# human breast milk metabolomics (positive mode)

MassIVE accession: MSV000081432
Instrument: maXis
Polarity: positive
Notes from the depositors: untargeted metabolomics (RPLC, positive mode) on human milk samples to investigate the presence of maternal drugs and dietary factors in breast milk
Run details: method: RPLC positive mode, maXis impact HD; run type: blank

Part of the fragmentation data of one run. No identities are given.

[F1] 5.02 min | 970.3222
{"Mz": [226.1186,436.2639,211.1429,183.1509,598.3015,511.2918,187.1476,217.1371,198.1275,282.1904,138.0527,120.0781,298.1584,367.2424,577.2992,397.2254,129.1049,141.1017],
 "rel": [100,47,42,38,34,32,31,31,30,30,29,29,28,28,26,26,26,26]}

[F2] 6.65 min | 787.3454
{"Mz": [184.0743,637.7199,653.6867,494.8265,181.1011,70.0187,721.0006,330.1595,604.5590,115.9583,187.1427,183.1157,576.8816,461.8247,508.7594,240.0869,259.1057,46.9162],
 "rel": [100,12,12,11,11,11,10,10,10,9,9,9,9,9,9,8,8,8]}

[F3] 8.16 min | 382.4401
{"Mz": [382.4384,184.8957,214.2535,69.9390,256.9093,275.2466,185.8918,216.8798,186.2226,177.0051,215.2549,222.1132,264.2640,253.1191,199.0306,343.8255,167.0387,284.9307],
 "rel": [100,15,15,10,10,9,9,8,8,8,8,8,8,7,7,7,7,7]}

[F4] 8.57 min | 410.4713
{"Mz": [410.4725,184.0737,264.2691,125.0014,185.0119,265.2715,283.0981,154.9664,199.0474,337.8472,375.1998,101.9152,363.1271,158.0101,313.1741,138.1235,184.1126,212.2413],
 "rel": [100,62,16,14,12,12,12,11,10,10,10,10,10,10,10,9,9,9]}

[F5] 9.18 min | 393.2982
{"Mz": [149.0240,264.2643,150.0246,184.0745,121.0245,184.8902,178.0830,171.0068,167.0345,185.8970,195.0708,109.0310,124.9973,158.9911,341.3087,168.0344,264.2929,341.3601],
 "rel": [100,11,11,7,4,3,3,3,3,3,3,2,2,2,2,2,2,2]}

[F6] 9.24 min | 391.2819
{"Mz": [149.0257,184.0700,389.2506,184.8880,389.3409,171.1174,109.1182,88.9785,158.0775,187.1460,241.8863,121.0281,354.8037,291.2874,159.0864,307.1655,360.0275,375.2729],
 "rel": [100,39,26,23,22,15,15,15,15,15,14,14,13,12,12,12,12,12]}

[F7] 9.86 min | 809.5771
{"Mz": [87.0441,233.1750,117.0896,261.1668,417.2361,184.0713,203.1282,115.0759,751.5739,145.0824,262.1706,341.2027,626.5856,99.0813,606.6187,365.2815,208.8893,291.2328],
 "rel": [100,37,32,29,22,21,18,17,15,15,14,14,14,13,13,13,12,12]}

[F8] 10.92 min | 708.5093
{"Mz": [607.3881,495.2647,551.3258,663.4507,552.3305,608.3913,664.4552,496.2678,439.2030,609.3916,553.3264,497.2693,440.2014,665.4596,607.4686,165.0899,706.4578,705.4723],
 "rel": [100,80,78,54,45,43,27,26,14,11,11,11,9,8,6,6,5,4]}

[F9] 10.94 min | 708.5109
{"Mz": [551.3276,607.3895,495.2656,663.4524,552.3307,608.3933,496.2686,664.4554,439.1985,609.3979,665.4551,553.3334,440.2103,497.2761,607.4641,383.1376,706.4755,439.2686],
 "rel": [100,92,81,57,44,41,34,27,22,17,13,9,8,5,4,4,4,4]}

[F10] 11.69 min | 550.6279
{"Mz": [550.6274,135.0036,103.0359,239.0625,107.9677,115.0827,276.1210,298.3441,415.2997,530.3904,193.0023,319.1924,163.0572,322.9074,325.2119,177.0113,491.3265,347.1432],
 "rel": [100,8,8,7,7,7,7,7,7,7,6,6,6,6,6,6,6,6]}

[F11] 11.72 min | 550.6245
{"Mz": [550.6262,503.3223,316.2021,281.0981,267.0892,298.3470,138.8674,143.0708,343.1694,291.1990,296.3061,384.2132,135.0776,247.0580,293.7930,80.9924,267.3004,141.0592],
 "rel": [100,14,10,10,10,9,9,8,8,8,8,8,7,7,7,7,7,7]}

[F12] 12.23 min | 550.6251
{"Mz": [550.6256,149.0184,109.9711,156.0842,530.8264,405.3495,109.0993,345.2728,547.5802,325.1614,344.2264,404.0938,534.8428,213.0062,161.0854,310.2701,409.1806,381.1407],
 "rel": [100,16,12,12,12,11,11,10,10,9,9,9,9,9,9,9,9,9]}

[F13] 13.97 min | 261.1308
{"Mz": [261.1321,161.0923,167.0745,134.0744,176.1306,101.0600,133.0590,168.0807,146.0632,149.0962,123.0419,137.0694,177.1264,120.0590,244.1794,156.0644,215.1121,252.9828],
 "rel": [100,22,16,14,13,11,11,10,10,10,9,9,9,9,9,9,9,9]}
